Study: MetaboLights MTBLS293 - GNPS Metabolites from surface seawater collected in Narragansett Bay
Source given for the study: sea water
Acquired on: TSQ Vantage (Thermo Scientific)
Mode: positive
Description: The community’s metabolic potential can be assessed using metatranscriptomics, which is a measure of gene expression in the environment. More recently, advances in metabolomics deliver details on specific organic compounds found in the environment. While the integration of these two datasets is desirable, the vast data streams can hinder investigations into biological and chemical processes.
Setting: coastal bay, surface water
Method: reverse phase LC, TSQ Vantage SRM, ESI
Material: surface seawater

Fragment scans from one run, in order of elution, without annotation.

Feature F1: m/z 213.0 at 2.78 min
{"masses": [81.1,88.0,95.1,108.9,110.1,135.1,141.0,143.1,149.1,150.9,163.2,166.2,166.9,169.1,170.0,171.1,172.0,175.0,177.1,184.6,185.1,192.8,194.1,195.1,196.1,200.5,203.7,213.2],
 "heights": [12,15,4,6,4,6,8,4,5,5,5,6,100,19,15,5,23,13,37,5,7,7,6,74,12,7,17,8]}

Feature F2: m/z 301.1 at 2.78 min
{"masses": [148.2,151.1,166.0,176.1,180.1,194.1,207.1,211.1,213.0,238.1,242.0,243.2,251.2,253.1,255.1,257.1,265.1,283.1,286.1,301.1],
 "heights": [3,6,2,2,3,5,4,3,72,6,100,2,3,25,4,10,7,7,45,13]}

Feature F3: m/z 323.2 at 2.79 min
{"masses": [173.1,175.1,195.1,198.8,200.1,207.0,208.4,216.8,231.3,235.0,243.0,250.2,257.2,259.1,263.0,266.3,277.0,278.6,279.3,286.6,287.2,293.5,295.4,305.0,306.4,308.1,313.6,314.2],
 "heights": [87,17,14,2,29,97,14,6,60,20,2,5,14,3,3,21,52,8,18,16,78,28,16,100,4,64,41,16]}

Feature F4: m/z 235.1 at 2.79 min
{"masses": [151.0,179.1,189.0,193.0,193.9,206.8,217.1,235.1],
 "heights": [7,21,100,4,8,7,10,7]}

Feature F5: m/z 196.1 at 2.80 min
{"masses": [83.9,89.0,119.1,133.1,136.0,137.1,138.0,149.0,149.8,151.0,153.9,154.9,160.9,175.8,178.0,179.0,196.1],
 "heights": [2,3,2,8,2,2,2,2,7,100,3,35,22,4,18,13,11]}

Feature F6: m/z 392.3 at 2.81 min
{"masses": [148.5,149.0,150.0,167.0,168.0,260.3,260.9,261.7,279.0,280.0,290.7,302.0,348.1,353.8,361.8,369.2,374.0],
 "heights": [2,100,52,12,14,9,9,10,23,44,2,2,3,3,3,2,8]}

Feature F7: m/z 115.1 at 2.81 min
{"masses": [54.9,59.0,69.0,70.0,72.0,72.9,74.0,79.9,85.8,87.0,88.0,93.4,93.9,94.9,96.9,98.0,102.3,115.0],
 "heights": [6,4,11,7,26,23,35,5,6,17,28,7,7,19,100,45,3,6]}

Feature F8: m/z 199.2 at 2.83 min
{"masses": [69.0,81.0,82.0,82.9,83.9,93.1,94.0,95.1,96.1,97.0,97.9,100.0,101.1,108.1,111.0,112.0,115.1,122.1,129.1,135.0,148.9,152.9,157.1,157.9,163.1,164.2,181.0,199.1],
 "heights": [5,5,5,9,8,4,5,4,3,10,3,3,4,4,12,3,4,4,3,3,4,3,7,95,8,4,30,100]}

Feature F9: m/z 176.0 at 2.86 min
{"masses": [55.0,59.9,69.5,71.1,89.0,101.0,115.2,118.3,129.0,129.9,131.1,132.1,134.0,135.0,137.3,144.8,146.0,147.0,148.0,153.1,155.1,157.2,157.9,159.1,161.0,164.1,166.7,175.9],
 "heights": [4,4,4,4,6,2,3,4,3,26,3,7,10,69,3,3,7,4,12,9,11,4,100,25,2,5,5,3]}

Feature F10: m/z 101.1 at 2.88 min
{"masses": [58.0,58.8,59.9,71.1,73.0,73.9,80.0,82.9,84.0],
 "heights": [9,54,100,5,34,20,4,77,8]}

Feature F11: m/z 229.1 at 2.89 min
{"masses": [81.0,82.9,95.1,97.1,101.1,110.9,117.0,129.0,139.2,147.0,155.1,169.2,173.0,183.1,185.2,187.9,193.1,211.0,212.1,229.0],
 "heights": [3,7,3,3,5,6,2,28,2,25,3,4,4,6,9,9,17,100,11,8]}

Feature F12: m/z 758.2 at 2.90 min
{"masses": [241.1,249.2,263.1,271.9,344.2,353.2,363.2,380.9,423.2,425.0,425.8,434.2,506.1,506.6,515.1,587.1,587.8,594.2,596.4,668.2,668.8,677.3,687.1,739.6,746.9,749.1],
 "heights": [11,5,4,11,58,44,4,3,16,60,7,64,100,84,37,69,15,7,20,19,28,42,14,7,11,18]}

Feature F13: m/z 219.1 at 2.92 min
{"masses": [129.1,132.0,134.9,148.3,173.1,175.1,177.0,177.9,191.1,192.4,201.0,201.9],
 "heights": [3,51,2,2,92,7,7,15,3,2,100,4]}

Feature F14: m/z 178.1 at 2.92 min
{"masses": [87.9,97.2,105.0,116.0,132.1,136.0,137.0,141.9,148.0,149.1,150.0,157.9,159.9,160.9,163.9,166.4,168.9,178.0],
 "heights": [100,3,5,25,9,7,24,6,3,2,23,25,12,2,2,5,24,8]}

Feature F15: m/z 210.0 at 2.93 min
{"masses": [110.1,121.1,123.1,129.7,135.0,139.3,147.2,148.2,149.3,154.1,158.3,164.1,166.1,167.0,168.9,172.1,173.9,175.2,180.3,182.3,183.1,186.7,189.7,191.0,192.2,193.1,194.2,210.1],
 "heights": [6,3,3,11,10,4,5,3,6,6,7,11,3,3,100,9,19,7,4,4,13,7,3,8,32,66,47,43]}

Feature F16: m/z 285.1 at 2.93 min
{"masses": [195.2,197.0,226.1,239.1,241.0,243.9,249.0,267.1,270.1,285.2],
 "heights": [2,39,58,7,32,2,2,7,100,17]}

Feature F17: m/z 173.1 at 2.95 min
{"masses": [90.9,131.9,134.9,149.9,155.0,156.1,173.0],
 "heights": [2,100,4,4,11,6,38]}

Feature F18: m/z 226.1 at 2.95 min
{"masses": [70.9,73.0,100.1,103.0,106.0,120.2,123.9,137.8,166.1,167.2,168.0,170.1,183.6,184.9,194.1,197.1,205.5,207.9,209.0,210.8,217.6,226.1],
 "heights": [33,7,3,59,12,2,100,6,2,3,2,3,4,27,4,13,3,27,9,3,4,39]}

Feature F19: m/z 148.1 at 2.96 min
{"masses": [73.9,85.9,87.1,87.9,91.9,100.9,102.0,103.1,103.9,106.0,107.0,112.1,115.0,116.1,124.9,126.6,127.9,130.0,130.9,133.1,136.1,148.1],
 "heights": [12,10,5,5,4,20,19,11,10,7,5,5,6,9,8,24,41,100,42,2,28,31]}

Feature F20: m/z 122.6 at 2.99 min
{"masses": [69.0,75.0,75.8,79.0,80.9,81.9,87.8,93.0,93.9,95.0,101.4,102.1,104.0,105.1,113.2],
 "heights": [3,9,3,12,20,6,8,5,12,100,50,23,68,12,2]}

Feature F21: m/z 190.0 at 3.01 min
{"masses": [64.0,69.0,85.8,97.9,114.3,119.0,120.0,135.1,143.2,144.0,144.9,145.9,147.1,148.1,148.9,154.9,160.0,161.1,162.0,163.3,166.8,169.6,171.1,172.1,173.1,178.2,181.0,190.1],
 "heights": [2,11,2,3,6,4,6,3,3,34,7,22,9,10,100,14,14,4,7,3,13,68,8,49,44,16,3,15]}

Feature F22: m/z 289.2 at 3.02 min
{"masses": [109.0,129.3,144.5,145.1,155.0,161.0,169.0,171.0,172.7,191.0,194.7,207.2,213.0,214.1,216.9,219.1,231.1,233.4,241.0,243.2,247.8,252.7,253.2,256.9,261.1,271.0,274.0,289.4],
 "heights": [10,7,19,6,3,7,7,15,3,12,5,7,3,8,17,4,8,4,6,40,35,2,7,7,5,100,3,3]}

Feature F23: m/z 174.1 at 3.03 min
{"masses": [57.8,87.0,99.1,111.9,113.1,114.9,116.1,118.0,123.9,128.0,129.0,130.0,130.9,131.9,132.8,135.9,138.1,139.1,140.3,142.6,144.0,146.1,151.0,153.7,156.0,157.0,164.8,174.0],
 "heights": [3,3,10,3,7,7,3,14,6,23,20,12,14,42,86,3,10,3,6,3,8,2,4,4,80,100,4,83]}

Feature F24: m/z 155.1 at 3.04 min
{"masses": [57.0,70.9,73.1,83.0,92.9,95.0,96.9,98.0,98.9,109.0,111.0,112.0,113.0,113.9,124.9,127.0,128.0,134.2,137.0,138.0,142.8,143.3,146.0,154.9],
 "heights": [3,2,11,4,9,8,4,2,4,41,6,4,20,19,3,13,5,8,88,14,5,2,2,100]}

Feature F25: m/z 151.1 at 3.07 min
{"masses": [62.9,88.9,106.9,109.8,129.8,130.5,133.0,133.9,151.1],
 "heights": [3,100,13,10,7,5,62,48,2]}

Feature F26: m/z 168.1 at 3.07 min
{"masses": [111.2,111.9,126.0,126.8,139.9,141.1,149.9,151.0,168.1],
 "heights": [3,5,7,13,2,2,23,100,8]}

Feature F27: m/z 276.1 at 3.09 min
{"masses": [85.5,126.0,132.3,140.0,145.0,146.9,151.2,173.0,189.3,193.9,211.7,215.0,217.0,223.3,230.1,233.9,234.9,239.7,248.2,253.0,258.1,259.1,275.9],
 "heights": [5,3,16,3,36,6,5,3,17,4,5,10,26,36,18,32,35,89,17,4,100,17,9]}

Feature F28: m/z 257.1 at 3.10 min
{"masses": [80.9,111.1,123.1,139.2,145.1,155.2,159.1,164.0,171.0,175.1,176.0,187.0,189.0,191.1,192.9,194.1,205.7,210.9,213.2,215.0,216.0,220.9,225.2,233.9,238.0,238.7,239.3,257.1],
 "heights": [8,8,14,11,13,11,24,8,10,15,10,15,8,7,16,28,13,63,8,10,100,25,13,11,41,74,47,20]}

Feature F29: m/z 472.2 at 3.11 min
{"masses": [208.8,230.4,268.7,293.9,311.0,334.9,356.9,358.9,381.1,384.3,393.0,415.7,425.8,427.2,428.0,429.2,436.2,443.4,453.2,453.9,455.3],
 "heights": [15,37,22,38,15,29,5,39,13,26,13,19,51,29,23,32,4,14,19,100,15]}

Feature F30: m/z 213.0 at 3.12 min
{"masses": [80.8,88.1,95.0,121.0,124.1,124.9,131.0,135.2,143.0,151.2,152.0,154.1,155.0,159.2,160.9,163.0,166.8,167.9,169.0,170.1,171.1,172.0,175.2,177.0,181.0,194.9,195.9,213.0],
 "heights": [5,12,4,8,3,3,10,6,8,11,4,5,28,5,3,8,100,4,8,7,6,8,3,17,3,56,10,11]}

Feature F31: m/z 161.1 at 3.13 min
{"masses": [72.0,86.2,119.0,119.9,121.0,136.9,138.0,141.6,144.0,144.7,149.2,150.4,153.2],
 "heights": [9,3,53,100,2,3,9,4,16,4,2,3,11]}

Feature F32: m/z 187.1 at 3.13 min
{"masses": [58.8,88.0,90.9,94.8,96.8,102.0,108.9,111.0,114.9,117.1,124.8,128.9,137.2,141.1,142.0,142.9,145.8,146.6,151.1,155.1,157.1,159.0,164.1,168.9,169.9,172.1,175.1,187.1],
 "heights": [6,20,3,3,16,3,4,7,33,6,29,4,5,14,4,27,96,4,5,15,4,10,9,100,15,7,3,13]}

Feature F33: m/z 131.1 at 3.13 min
{"masses": [58.0,70.0,73.1,74.1,84.9,86.1,86.9,88.0,89.9,101.0,109.9,110.6,112.9,113.9,118.7,131.0],
 "heights": [2,3,2,9,77,9,23,6,61,12,15,6,80,100,7,25]}

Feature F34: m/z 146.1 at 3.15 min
{"masses": [59.1,70.9,73.8,86.0,100.0,101.0,102.1,102.8,103.9,105.0,110.1,115.9,118.1,125.3,127.9,128.5,129.1,130.0,133.1,137.0,146.1],
 "heights": [3,7,8,7,13,7,10,3,21,6,2,9,28,5,100,6,44,7,12,30,8]}

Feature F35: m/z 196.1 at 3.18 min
{"masses": [104.9,135.1,137.1,137.9,149.9,150.9,153.1,154.0,155.0,160.9,163.9,167.6,168.2,172.9,175.1,175.7,178.1,178.9,187.1,196.0],
 "heights": [2,3,3,3,5,9,2,5,100,21,3,5,3,8,3,4,9,17,2,19]}

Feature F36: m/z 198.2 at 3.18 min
{"masses": [68.9,69.9,79.1,83.0,84.0,93.0,94.0,96.1,97.1,97.9,100.0,107.1,108.0,111.0,111.9,114.0,122.2,124.1,128.0,129.1,139.2,143.1,157.1,157.9,162.9,164.1,181.0,182.1],
 "heights": [6,3,3,8,8,3,3,5,9,9,3,8,10,20,5,5,12,4,5,4,5,4,3,100,10,4,34,4]}

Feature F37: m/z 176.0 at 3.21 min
{"masses": [59.9,73.0,76.9,87.1,87.9,89.0,115.0,116.9,117.8,124.1,130.1,131.1,132.7,133.9,135.0,144.2,149.0,155.1,157.1,157.9,159.1,161.2,173.2,176.1],
 "heights": [4,3,4,3,4,8,13,6,5,29,24,6,22,6,40,11,3,4,7,100,21,3,3,15]}

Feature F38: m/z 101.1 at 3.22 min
{"masses": [55.1,57.9,58.8,59.8,71.2,73.0,73.8,83.0,83.9],
 "heights": [6,2,23,100,2,5,22,60,5]}

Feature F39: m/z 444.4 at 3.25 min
{"masses": [170.9,201.1,203.1,245.5,272.3,282.1,287.1,287.8,303.2,319.9,325.1,329.1,337.2,338.9,354.1,366.3,369.0,371.7,391.1,398.1,398.9,399.4,402.8,408.9,413.2,426.3,427.1,428.3],
 "heights": [11,9,10,9,13,36,26,20,22,11,31,8,14,32,24,38,17,14,17,17,69,28,33,30,13,51,100,9]}

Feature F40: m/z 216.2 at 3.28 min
{"masses": [68.8,96.2,99.9,139.4,141.0,142.0,155.0,156.0,157.0,158.9,160.0,169.8,171.2,172.3,174.2,174.9,179.8,183.0,188.3,190.0,192.6,195.4,198.0,199.0,215.9],
 "heights": [7,4,2,2,2,4,3,4,4,4,20,25,28,14,5,100,19,5,3,3,7,14,65,61,12]}

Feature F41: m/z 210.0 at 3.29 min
{"masses": [78.9,85.0,98.1,99.0,110.2,119.0,137.9,149.2,150.0,151.0,153.2,154.2,168.8,173.6,174.3,181.3,182.4,183.2,191.1,192.1,193.0,194.2,200.4,210.2],
 "heights": [2,2,4,3,4,2,4,3,13,8,3,20,100,6,13,3,3,14,28,37,53,24,3,13]}

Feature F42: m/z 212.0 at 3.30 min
{"masses": [97.1,108.7,120.3,128.1,133.2,137.9,142.5,150.2,151.0,154.2,155.2,156.1,165.1,166.2,167.0,169.1,170.0,171.0,173.9,175.8,184.3,189.1,191.5,193.2,194.1,195.1,196.1,212.1],
 "heights": [4,6,8,4,4,4,8,4,4,5,10,11,5,5,5,6,14,54,5,29,5,14,4,12,100,13,5,52]}

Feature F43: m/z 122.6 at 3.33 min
{"masses": [60.2,74.9,75.9,79.9,80.7,81.3,82.1,88.0,90.0,94.1,95.0,96.0,101.5,103.9,105.0,106.0,110.2],
 "heights": [3,30,17,18,36,8,36,57,2,18,7,21,100,13,18,17,30]}

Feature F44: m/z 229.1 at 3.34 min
{"masses": [83.1,111.0,123.1,128.9,141.1,147.0,151.0,155.0,173.2,185.2,187.0,187.9,193.2,197.0,201.1,211.0,212.2,229.2],
 "heights": [2,6,3,25,3,30,4,5,4,3,3,10,9,2,2,100,4,4]}

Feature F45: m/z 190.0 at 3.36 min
{"masses": [62.9,75.1,85.1,87.0,100.0,100.9,110.9,116.2,119.1,119.9,122.2,129.2,143.1,143.9,145.0,146.1,147.1,148.1,148.9,150.1,153.9,154.9,155.9,166.9,168.7,172.1,172.9,190.1],
 "heights": [2,7,3,2,2,5,14,2,4,12,7,3,7,18,14,23,9,19,100,5,4,7,2,3,5,51,80,15]}

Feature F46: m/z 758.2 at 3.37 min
{"masses": [249.4,263.2,340.9,344.0,353.3,381.0,404.2,415.3,425.0,428.6,429.1,506.3,515.2,517.3,575.8,587.2,588.0,596.4,667.8,668.8,688.2,740.2,749.9],
 "heights": [8,32,12,47,30,2,16,8,42,40,17,12,26,6,12,21,100,70,23,56,5,20,19]}

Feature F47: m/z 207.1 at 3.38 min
{"masses": [89.0,118.8,125.1,130.8,133.1,144.9,147.0,147.8,149.2,151.2,153.1,161.0,163.0,165.0,165.9,170.9,176.8,179.2,180.0,183.1,186.6,189.0,190.1,207.0],
 "heights": [3,2,3,4,7,3,9,3,5,16,3,29,11,23,8,2,3,5,6,4,2,100,6,18]}

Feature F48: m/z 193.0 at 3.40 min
{"masses": [117.0,119.1,137.1,150.1,150.9,151.8,164.3,165.0,166.2,172.0,174.1,175.0,176.0],
 "heights": [3,11,4,3,2,100,2,2,3,2,5,12,2]}

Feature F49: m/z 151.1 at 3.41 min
{"masses": [62.9,88.9,107.0,109.1,109.9,123.0,129.8,130.4,132.9,134.0,138.8,151.2],
 "heights": [2,100,10,2,28,4,23,7,68,3,6,2]}

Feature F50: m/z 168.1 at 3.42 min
{"masses": [111.1,112.1,120.0,122.1,125.1,125.9,126.9,140.1,141.1,149.9,151.0,167.8],
 "heights": [2,8,4,7,3,20,21,5,5,48,100,16]}

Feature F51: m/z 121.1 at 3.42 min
{"masses": [58.9,88.9,100.5,102.9],
 "heights": [21,53,6,100]}
